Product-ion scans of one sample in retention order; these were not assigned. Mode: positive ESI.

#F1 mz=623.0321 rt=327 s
mass/charge | rel_int
125.9952 | 4
287.9461 | 4
289.9413 | 6
290.9265 | 5
311.9447 | 4
329.9567 | 4
331.9515 | 12
351.9565 | 8
353.9547 | 5
373.9608 | 4
393.9705 | 22
395.9650 | 5
413.9753 | 13
415.9706 | 14
455.9867 | 20
457.9811 | 6
475.9914 | 21
477.9876 | 39
478.9878 | 5
540.0036 | 96
541.0091 | 12
558.0137 | 32
559.0180 | 5
623.0308 | 100

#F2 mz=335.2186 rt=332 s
mass/charge | rel_int
95.0912 | 9
105.0747 | 10
107.0890 | 10
121.1054 | 33
123.1208 | 17
135.1202 | 47
136.1214 | 9
145.1052 | 25
147.1210 | 33
149.1325 | 39
159.1195 | 20
161.1353 | 46
163.1149 | 10
175.1169 | 22
175.1502 | 40
177.0909 | 17
177.1272 | 17
191.1093 | 15
191.1434 | 13
195.1395 | 9
202.1143 | 13
203.1445 | 11
209.1581 | 17
213.1601 | 19
235.1676 | 13
241.2013 | 8
255.2115 | 26
265.2010 | 10
273.2155 | 11
283.2068 | 40
291.2308 | 44
294.2477 | 9
301.2159 | 44
319.2294 | 9
333.1999 | 17
335.2173 | 100

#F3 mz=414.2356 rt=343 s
mass/charge | rel_int
135.0837 | 2
136.0595 | 2
151.0733 | 1
156.1402 | 1
163.1526 | 1
177.1649 | 2
184.1680 | 1
196.1212 | 2
209.1355 | 1
214.0693 | 1
217.1266 | 1
220.1747 | 2
225.9622 | 1
234.1370 | 2
242.1702 | 1
247.0864 | 4
264.1334 | 2
281.2303 | 2
285.1064 | 1
294.9479 | 2
297.1822 | 1
307.1235 | 1
311.1943 | 2
320.1964 | 1
329.1767 | 6
330.2351 | 1
335.1569 | 1
339.2215 | 1
341.2644 | 1
353.1616 | 2
353.1836 | 2
389.2333 | 1
396.2245 | 41
397.2254 | 8
398.2253 | 2
414.2339 | 100

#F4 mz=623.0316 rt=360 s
mass/charge | rel_int
287.9460 | 5
289.9424 | 9
290.9263 | 5
291.9405 | 4
311.9449 | 4
329.9572 | 4
331.9527 | 12
333.9477 | 4
351.9603 | 8
353.9520 | 4
393.9696 | 21
395.9633 | 4
413.9737 | 15
415.9706 | 15
455.9869 | 20
457.9816 | 6
475.9927 | 23
477.9874 | 40
478.9879 | 5
540.0045 | 95
541.0073 | 12
558.0146 | 31
559.0182 | 5
623.0315 | 100

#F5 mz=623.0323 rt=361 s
mass/charge | rel_int
269.9380 | 4
289.9426 | 6
291.9388 | 6
331.9536 | 11
333.9499 | 5
351.9611 | 8
353.9556 | 6
373.9603 | 4
393.9693 | 20
395.9675 | 4
413.9767 | 14
415.9719 | 11
455.9861 | 20
457.9821 | 6
475.9937 | 22
477.9892 | 33
478.9865 | 4
540.0052 | 94
541.0076 | 11
558.0165 | 32
559.0181 | 4
623.0317 | 100

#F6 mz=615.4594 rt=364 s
mass/charge | rel_int
301.2130 | 14
302.2153 | 3
319.2232 | 100
320.2275 | 20
321.2305 | 2

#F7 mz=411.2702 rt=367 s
mass/charge | rel_int
113.0272 | 16
131.0836 | 7
132.1073 | 5
133.1046 | 8
139.0358 | 14
145.0973 | 8
156.0397 | 71
159.1172 | 6
161.1021 | 5
169.0502 | 100
170.0533 | 8
179.1369 | 6
180.1524 | 5
183.0668 | 17
188.0351 | 11
191.1809 | 7
197.0771 | 7
211.0959 | 16
223.1361 | 5
240.1298 | 10
241.1385 | 6
253.2008 | 6
257.1074 | 9
269.0542 | 8
269.1379 | 8
271.2434 | 5
273.1119 | 6
281.1361 | 61
282.1324 | 7
312.2939 | 7
317.0857 | 5
337.2341 | 10
346.2089 | 5
375.3063 | 6
393.2616 | 9
397.3007 | 6

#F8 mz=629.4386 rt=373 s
mass/charge | rel_int
207.1006 | 10
247.1318 | 15
317.2087 | 100
318.2124 | 21
319.2141 | 3
335.2217 | 9
351.1871 | 2
369.1924 | 4

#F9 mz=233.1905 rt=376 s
mass/charge | rel_int
107.0545 | 100
108.0581 | 7
121.0686 | 11
135.0842 | 33
136.0881 | 4
149.0975 | 4
163.1152 | 10

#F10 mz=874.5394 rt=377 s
mass/charge | rel_int
184.0750 | 39
282.1437 | 10
296.1977 | 19
300.1552 | 35
381.2490 | 28
382.2549 | 5
412.2536 | 13
413.2382 | 54
414.2424 | 11
438.2765 | 5
498.2931 | 25
499.2978 | 8
509.3070 | 13
512.3075 | 100
513.3110 | 22
523.3226 | 21
540.3068 | 5
608.3765 | 26
609.3787 | 15
612.4089 | 55
613.4089 | 14
614.4108 | 9
625.3683 | 12
626.4211 | 11
697.4550 | 6
711.4061 | 11
725.4199 | 39
726.4239 | 11
736.4370 | 17
792.4899 | 5
824.4946 | 12
839.5372 | 23
840.5410 | 15
853.5569 | 6
870.5817 | 13
871.5830 | 11

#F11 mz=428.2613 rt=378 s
mass/charge | rel_int
108.0991 | 4
111.0860 | 4
119.0947 | 7
123.1263 | 4
124.0827 | 4
133.0911 | 100
149.1006 | 5
151.0755 | 5
151.1125 | 4
163.1124 | 5
174.1005 | 6
177.1138 | 43
177.1647 | 5
185.0948 | 5
189.1004 | 5
195.1244 | 5
221.1456 | 6
225.1277 | 5
228.1329 | 7
239.1511 | 20
241.1533 | 5
261.1435 | 5
265.1574 | 7
282.1919 | 4
283.1749 | 8
284.1838 | 4
292.2130 | 6
375.1085 | 5
375.2061 | 4
381.3101 | 4
383.2887 | 8
384.2875 | 5
393.3115 | 4
409.3153 | 7
425.3120 | 5
425.7168 | 4

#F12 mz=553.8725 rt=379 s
mass/charge | rel_int
102.0736 | 12
124.0833 | 4
131.0732 | 6
133.0895 | 100
134.0934 | 5
144.0814 | 19
146.0963 | 6
155.1024 | 10
166.0924 | 22
175.0967 | 12
177.1143 | 69
178.1168 | 8
188.1049 | 20
199.1301 | 4
210.1159 | 12
221.1385 | 26
239.1486 | 6
243.1490 | 4
254.1440 | 4
265.1649 | 6
283.1748 | 13
309.1891 | 4
331.1694 | 6
375.1978 | 7
419.2240 | 4
461.7601 | 4
469.2470 | 5
525.2880 | 5

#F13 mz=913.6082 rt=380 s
mass/charge | rel_int
133.0893 | 1
177.1147 | 1
909.6548 | 1
910.6599 | 1
913.6083 | 100

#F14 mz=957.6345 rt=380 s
mass/charge | rel_int
133.0896 | 2
177.1136 | 1
953.6802 | 1
954.6860 | 1
957.6349 | 100

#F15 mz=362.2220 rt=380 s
mass/charge | rel_int
102.0768 | 8
107.0693 | 2
108.0673 | 2
111.0777 | 8
113.0635 | 2
115.0815 | 4
117.0924 | 4
131.0737 | 5
133.0889 | 100
134.0928 | 9
147.0786 | 2
159.1041 | 7
163.0776 | 3
175.0954 | 3
177.0665 | 2
177.1131 | 36
178.1139 | 3
195.1263 | 6
202.1094 | 7
203.1084 | 3
203.1356 | 4
221.1383 | 8
232.0748 | 2
238.0436 | 3
239.1457 | 9
251.0816 | 3
283.1691 | 10
283.2677 | 4
291.0647 | 2
302.1928 | 3
316.2418 | 2
319.2144 | 2
336.1163 | 2
340.3180 | 3
360.2615 | 2

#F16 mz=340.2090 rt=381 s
mass/charge | rel_int
95.0918 | 3
102.0741 | 8
111.0803 | 4
115.0769 | 3
117.0958 | 3
124.0844 | 3
133.0894 | 100
134.0928 | 5
139.0814 | 3
151.1470 | 3
152.0925 | 3
159.0970 | 4
159.1301 | 2
160.1119 | 2
163.1220 | 3
163.1553 | 3
177.1143 | 30
178.1137 | 3
181.1805 | 2
194.1206 | 2
195.1258 | 3
213.1172 | 3
218.1642 | 2
220.1124 | 2
221.1398 | 7
222.1400 | 3
239.1468 | 13
250.0511 | 2
263.2362 | 3
271.1299 | 2
283.1748 | 3
296.2565 | 3
297.2562 | 3
320.2510 | 2
338.1961 | 3
338.2621 | 4

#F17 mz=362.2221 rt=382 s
mass/charge | rel_int
102.0738 | 9
102.1022 | 4
112.0875 | 3
115.0826 | 3
117.0969 | 2
123.1180 | 2
124.0880 | 4
132.9669 | 2
133.0891 | 100
134.0917 | 7
139.0288 | 3
146.0988 | 3
155.1024 | 2
159.1107 | 4
161.1223 | 2
175.1038 | 4
177.1122 | 37
195.1259 | 11
196.1360 | 2
203.1216 | 7
221.1337 | 6
222.0133 | 2
227.0783 | 2
227.1406 | 2
239.1476 | 4
240.1491 | 2
278.2116 | 2
319.0912 | 3
322.2281 | 3
324.2170 | 3
327.2006 | 2
328.2023 | 4
337.0565 | 2
337.0837 | 2
339.2312 | 2
343.1052 | 3

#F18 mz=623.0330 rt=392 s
mass/charge | rel_int
289.9449 | 7
290.9280 | 4
291.9383 | 4
331.9527 | 12
351.9590 | 8
353.9554 | 4
393.9690 | 23
395.9642 | 4
413.9769 | 14
415.9720 | 16
455.9868 | 22
457.9838 | 6
475.9926 | 24
477.9881 | 37
478.9902 | 5
540.0067 | 100
541.0084 | 12
558.0162 | 34
623.0311 | 100

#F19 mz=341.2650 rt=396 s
mass/charge | rel_int
95.0902 | 2
107.0789 | 3
121.1034 | 4
125.1376 | 2
131.0908 | 5
133.0680 | 3
133.0995 | 5
134.1100 | 2
139.0750 | 3
143.0880 | 3
153.0767 | 2
159.1214 | 17
161.1017 | 3
168.0929 | 2
173.0801 | 2
173.1338 | 3
185.1345 | 3
187.1537 | 4
202.1166 | 2
211.1306 | 2
213.1604 | 3
221.0609 | 2
229.1608 | 3
237.1691 | 2
249.0870 | 2
256.3059 | 3
258.1754 | 3
265.1913 | 2
266.2455 | 3
283.2571 | 3
285.0225 | 2
297.0896 | 2
297.2711 | 4
322.3550 | 3
324.3669 | 2
341.2658 | 100

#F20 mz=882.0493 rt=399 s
mass/charge | rel_int
184.0757 | 17
242.1444 | 6
282.1436 | 9
296.1983 | 19
300.1552 | 38
301.1569 | 8
327.2026 | 12
341.2164 | 8
381.2484 | 33
382.2539 | 10
413.2386 | 56
414.2409 | 12
426.2696 | 24
427.2744 | 6
467.3046 | 13
498.2898 | 100
499.2942 | 30
500.2962 | 7
509.3131 | 13
537.3370 | 17
538.3386 | 7
594.3964 | 5
612.4049 | 53
613.4089 | 21
614.4062 | 5
622.3901 | 19
623.3959 | 6
626.3522 | 16
697.4520 | 6
725.4164 | 44
726.4200 | 24
750.4480 | 11
824.4933 | 17
825.4899 | 5
853.5571 | 22
854.5635 | 10

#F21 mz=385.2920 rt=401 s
mass/charge | rel_int
109.1030 | 1
115.0434 | 1
145.1008 | 1
159.1199 | 1
167.1111 | 1
175.1514 | 1
194.1261 | 2
198.1479 | 1
202.1090 | 2
211.1424 | 2
212.0784 | 1
217.1043 | 3
324.3246 | 22
325.3231 | 5
337.1688 | 1
340.3172 | 1
365.2844 | 1
383.2696 | 1
383.3176 | 1
385.2922 | 100

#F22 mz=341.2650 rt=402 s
mass/charge | rel_int
101.0751 | 2
106.0419 | 2
109.1066 | 2
134.1095 | 1
151.0476 | 2
159.1183 | 2
161.1110 | 1
164.0417 | 1
164.1217 | 1
173.1296 | 1
183.1148 | 2
184.0765 | 2
186.0540 | 1
237.2058 | 1
283.2620 | 55
284.2668 | 7
296.2526 | 1
312.3207 | 1
324.3648 | 2
325.3726 | 2
338.0313 | 1
341.2663 | 100

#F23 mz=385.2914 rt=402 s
mass/charge | rel_int
107.0912 | 1
119.0964 | 1
136.0762 | 1
136.1283 | 1
137.1347 | 1
151.1344 | 1
178.1288 | 1
193.0908 | 1
199.1519 | 2
217.1042 | 3
218.0734 | 1
219.2157 | 1
249.2550 | 1
267.2803 | 1
291.2374 | 1
302.2075 | 1
324.3250 | 19
325.3315 | 5
326.3307 | 1
346.1274 | 1
367.4144 | 1
382.4455 | 1
383.2533 | 1
383.2867 | 1
385.2909 | 100

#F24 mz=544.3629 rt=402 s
mass/charge | rel_int
97.0724 | 9
105.0761 | 15
107.0901 | 33
116.0401 | 9
121.1055 | 18
131.0887 | 10
133.1013 | 28
134.0481 | 22
134.1075 | 13
145.1027 | 39
147.1195 | 22
148.1255 | 10
149.1370 | 32
155.0889 | 15
157.1054 | 65
159.0807 | 10
159.1219 | 12
161.0978 | 12
161.1362 | 14
163.1504 | 9
171.0930 | 8
171.1143 | 22
172.0891 | 17
173.0988 | 100
175.1142 | 42
176.1194 | 28
187.1113 | 42
189.1331 | 11
191.1091 | 30
197.1323 | 18
213.1261 | 17
215.1494 | 19
269.1828 | 11
341.2595 | 10
377.3144 | 18
394.3307 | 9

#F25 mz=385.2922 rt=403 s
mass/charge | rel_int
109.1063 | 2
136.0401 | 2
136.0834 | 2
148.1196 | 1
153.0608 | 1
172.9480 | 2
177.1113 | 2
185.0999 | 2
187.0999 | 2
193.0864 | 2
231.2172 | 1
239.1391 | 2
259.2475 | 1
266.0835 | 2
279.1838 | 2
283.2611 | 2
297.2914 | 2
311.3224 | 2
312.3156 | 1
324.3264 | 34
325.3298 | 11
326.3258 | 2
368.3495 | 1
382.4195 | 2
382.4392 | 2
383.0477 | 1
383.2820 | 2
383.4062 | 2
385.2901 | 100

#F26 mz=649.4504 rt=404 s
mass/charge | rel_int
138.1046 | 1
163.1512 | 2
173.1241 | 1
175.1178 | 1
177.1208 | 2
187.1114 | 2
195.1064 | 3
207.0940 | 2
209.1161 | 1
215.1063 | 2
221.1172 | 1
227.1205 | 2
239.1404 | 2
241.1921 | 2
243.2145 | 2
251.1844 | 2
269.1901 | 2
270.2045 | 1
277.2129 | 2
287.1880 | 2
291.2003 | 2
309.2015 | 1
314.2736 | 1
315.1939 | 3
317.2030 | 2
319.2241 | 2
329.2154 | 1
333.1997 | 2
334.2053 | 2
335.2232 | 8
337.2333 | 1
467.3716 | 2
629.4285 | 1
646.4307 | 3
647.4468 | 15
649.4495 | 100

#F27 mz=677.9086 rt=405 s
mass/charge | rel_int
173.1339 | 11
181.0928 | 9
184.0763 | 100
195.1021 | 48
196.1042 | 8
199.0697 | 7
207.0997 | 18
209.1143 | 22
223.1306 | 12
237.1095 | 7
238.2160 | 10
251.1229 | 12
256.2236 | 37
257.2276 | 9
271.1498 | 7
277.1129 | 7
277.2179 | 8
284.2201 | 16
288.1600 | 18
312.1548 | 15
317.2085 | 7
319.2277 | 7
333.1998 | 9
335.2199 | 17
349.1989 | 9
351.2145 | 17
362.2159 | 7
364.1808 | 7
367.2041 | 12
407.2326 | 8
409.2507 | 6
519.3317 | 11
578.3431 | 7
595.3600 | 15
659.4117 | 8
675.3854 | 9

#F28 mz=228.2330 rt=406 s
mass/charge | rel_int
108.0664 | 6
124.0918 | 13
133.0694 | 7
143.0877 | 5
148.0888 | 9
160.0841 | 5
166.1640 | 7
184.1117 | 5
189.1157 | 8
226.1577 | 11
228.2336 | 100

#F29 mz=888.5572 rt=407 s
mass/charge | rel_int
242.1507 | 6
270.3165 | 9
282.1472 | 6
296.1943 | 16
300.1512 | 46
301.1525 | 10
341.2174 | 16
381.2488 | 23
382.2531 | 8
412.2497 | 8
413.2384 | 71
414.2395 | 11
426.2698 | 15
427.2685 | 8
498.2843 | 11
509.3065 | 7
512.3061 | 100
513.3064 | 30
537.3455 | 10
612.4064 | 61
613.4100 | 14
622.0257 | 10
622.3940 | 18
623.3929 | 10
640.3640 | 10
653.3948 | 17
707.4412 | 7
739.4337 | 37
740.4362 | 19
741.4395 | 6
750.4707 | 7
806.5153 | 8
838.5015 | 7
839.5118 | 9
853.5593 | 31
854.5550 | 11

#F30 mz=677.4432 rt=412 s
mass/charge | rel_int
147.0482 | 3
175.1486 | 4
184.0752 | 72
185.0811 | 10
187.1512 | 3
191.1067 | 4
195.0719 | 5
195.0979 | 8
204.0990 | 5
207.1032 | 6
209.1192 | 5
221.1133 | 5
249.1115 | 4
251.1252 | 12
264.1240 | 5
275.1758 | 4
275.2002 | 4
277.2210 | 4
317.2114 | 4
321.2314 | 7
333.2057 | 4
335.2117 | 7
339.1861 | 4
343.2232 | 4
365.2576 | 6
376.2448 | 49
376.3060 | 5
377.2081 | 4
377.2474 | 14
381.2505 | 4
403.2001 | 4
435.2337 | 4
507.3268 | 4
509.2496 | 4
675.4266 | 6
677.4449 | 100

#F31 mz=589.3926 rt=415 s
mass/charge | rel_int
97.0811 | 1
107.0917 | 1
121.1055 | 2
123.1241 | 2
129.0723 | 1
133.0996 | 2
145.1006 | 1
151.1125 | 2
153.0524 | 1
163.0797 | 1
163.1179 | 2
163.1462 | 1
173.1344 | 1
181.0895 | 1
184.0747 | 1
189.1181 | 1
207.1018 | 1
223.1058 | 1
238.2063 | 1
273.1143 | 1
279.2207 | 1
284.3291 | 5
290.2106 | 1
298.2316 | 1
299.1934 | 2
316.1851 | 1
422.2122 | 1
441.2445 | 1
443.2782 | 1
475.9875 | 1
493.9930 | 1
543.3975 | 2
558.0046 | 1
570.4212 | 1
587.3883 | 1
589.3898 | 100

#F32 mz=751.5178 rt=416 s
mass/charge | rel_int
109.1056 | 3
110.0769 | 2
131.0749 | 2
163.0768 | 2
167.0560 | 2
175.1116 | 2
181.1313 | 2
184.0765 | 18
185.0827 | 4
189.0952 | 2
207.0962 | 3
211.1089 | 3
225.1083 | 3
239.0646 | 2
266.1169 | 2
277.1418 | 2
284.3336 | 8
285.3233 | 2
303.2263 | 2
321.1373 | 2
347.1796 | 2
355.2803 | 2
379.2333 | 2
395.1571 | 2
397.2486 | 2
413.1992 | 2
413.2636 | 2
421.1958 | 2
431.2455 | 2
439.2295 | 2
462.2567 | 2
465.2865 | 2
568.5183 | 2
613.5650 | 2
749.5215 | 4
751.5182 | 100

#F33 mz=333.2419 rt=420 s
mass/charge | rel_int
95.0923 | 35
97.0382 | 9
97.0700 | 8
105.0772 | 12
107.0906 | 29
109.1065 | 21
119.0900 | 26
121.0683 | 8
121.1063 | 26
131.0887 | 18
133.1039 | 12
135.1205 | 29
145.1038 | 29
146.1055 | 8
147.1210 | 47
149.1362 | 100
150.1381 | 9
157.1045 | 8
159.1214 | 15
161.1001 | 17
161.1343 | 13
163.1507 | 28
173.0987 | 15
177.0955 | 9
184.0764 | 7
185.1349 | 11
191.1076 | 17
199.1496 | 9
203.1466 | 8
219.2101 | 16
227.1416 | 21
245.1577 | 14
315.2299 | 11
330.3193 | 9
331.2094 | 11
331.3183 | 12

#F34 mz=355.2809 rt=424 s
mass/charge | rel_int
95.0901 | 3
97.0984 | 3
98.9882 | 6
107.0900 | 5
110.1124 | 4
115.0826 | 3
120.0625 | 3
121.1072 | 3
125.0027 | 7
133.0933 | 3
143.0966 | 3
149.0993 | 2
151.1490 | 3
152.0833 | 3
152.1118 | 2
168.0855 | 3
177.1302 | 3
184.0754 | 29
196.0757 | 3
206.1953 | 18
207.1932 | 4
210.1813 | 2
217.0134 | 3
231.1468 | 3
234.2258 | 6
235.1825 | 3
240.1824 | 3
269.1472 | 2
277.2178 | 3
282.3110 | 4
283.3299 | 3
284.3227 | 2
335.3533 | 4
336.3617 | 8
338.3687 | 7
355.2809 | 100

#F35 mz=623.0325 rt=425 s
mass/charge | rel_int
125.9943 | 3
204.9762 | 4
269.9379 | 4
287.9479 | 4
289.9449 | 7
290.9278 | 4
291.9401 | 4
292.9234 | 3
309.9492 | 3
329.9596 | 3
331.9538 | 12
333.9522 | 4
351.9591 | 10
352.9430 | 3
353.9558 | 5
373.9639 | 4
393.9699 | 23
395.9637 | 5
411.9813 | 3
413.9766 | 17
415.9745 | 15
455.9871 | 22
457.9828 | 7
475.9924 | 24
477.9897 | 38
478.9926 | 6
494.0021 | 3
540.0068 | 100
541.0087 | 11
558.0179 | 33
559.0215 | 4
623.0335 | 88

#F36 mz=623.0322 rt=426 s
mass/charge | rel_int
245.9388 | 3
269.9373 | 5
287.9465 | 4
289.9425 | 5
290.9262 | 4
291.9372 | 4
311.9481 | 3
331.9540 | 13
333.9481 | 4
349.9619 | 3
351.9590 | 9
352.9478 | 4
353.9572 | 4
373.9673 | 4
391.9741 | 3
393.9699 | 23
395.9676 | 5
413.9752 | 16
415.9712 | 13
416.9579 | 3
455.9863 | 22
457.9827 | 7
475.9940 | 24
477.9884 | 39
478.9848 | 5
540.0062 | 100
541.0103 | 13
558.0173 | 29
559.0182 | 4
623.0316 | 87

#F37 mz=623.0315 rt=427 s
mass/charge | rel_int
125.9945 | 4
204.9755 | 4
274.9325 | 3
287.9483 | 4
289.9429 | 9
290.9270 | 6
291.9402 | 5
309.9547 | 4
311.9464 | 4
329.9565 | 5
331.9533 | 11
333.9479 | 4
351.9606 | 10
353.9576 | 5
373.9651 | 5
393.9688 | 25
395.9656 | 5
413.9757 | 16
415.9731 | 12
455.9862 | 20
457.9831 | 6
475.9934 | 26
477.9888 | 44
478.9849 | 6
540.0067 | 100
541.0073 | 12
558.0174 | 34
559.0211 | 4
623.0328 | 88

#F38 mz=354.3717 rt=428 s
mass/charge | rel_int
100.1164 | 4
184.0764 | 12
206.1888 | 5
282.3183 | 2
296.3294 | 85
297.3339 | 13
338.3766 | 100
339.3795 | 13
354.3744 | 10

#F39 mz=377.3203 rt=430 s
mass/charge | rel_int
107.0907 | 6
121.1036 | 3
129.0743 | 2
135.1210 | 3
142.0804 | 8
149.1352 | 11
155.0891 | 4
157.1037 | 100
158.1068 | 9
159.1194 | 48
160.1219 | 9
171.1180 | 9
173.1339 | 3
183.1168 | 3
185.1345 | 5
197.1328 | 8
198.1387 | 2
199.1481 | 2
209.1344 | 2
211.1490 | 5
237.1638 | 4
251.1804 | 8
252.1882 | 6
253.1944 | 6
377.3190 | 61

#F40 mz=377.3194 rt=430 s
mass/charge | rel_int
107.0915 | 7
121.1052 | 5
123.1210 | 2
129.0747 | 2
141.0713 | 2
142.0811 | 9
149.1361 | 12
155.0872 | 3
157.1040 | 100
158.1075 | 13
159.1193 | 52
160.1225 | 5
163.1496 | 2
171.1194 | 8
172.1221 | 2
173.1358 | 2
183.1187 | 4
185.1326 | 4
195.1181 | 2
197.1350 | 7
198.1382 | 2
199.1506 | 3
209.1344 | 4
211.1502 | 6
223.1497 | 3
225.1651 | 2
237.1655 | 3
251.1821 | 7
252.1867 | 4
253.1954 | 5
377.3201 | 54

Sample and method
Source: Trachymyrmex septentrionalis
Instrument: impact
Preparation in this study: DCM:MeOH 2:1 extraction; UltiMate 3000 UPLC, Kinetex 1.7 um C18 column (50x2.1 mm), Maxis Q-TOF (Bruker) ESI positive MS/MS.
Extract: dichloromethane-methanol 2:1
Treatment: Trichoderma sp. JKS1884
Dataset: Trachymyrmex septentrionalis fungus garden colonized with Trichoderma sp JKS1879 JKS1921 and JKS1884
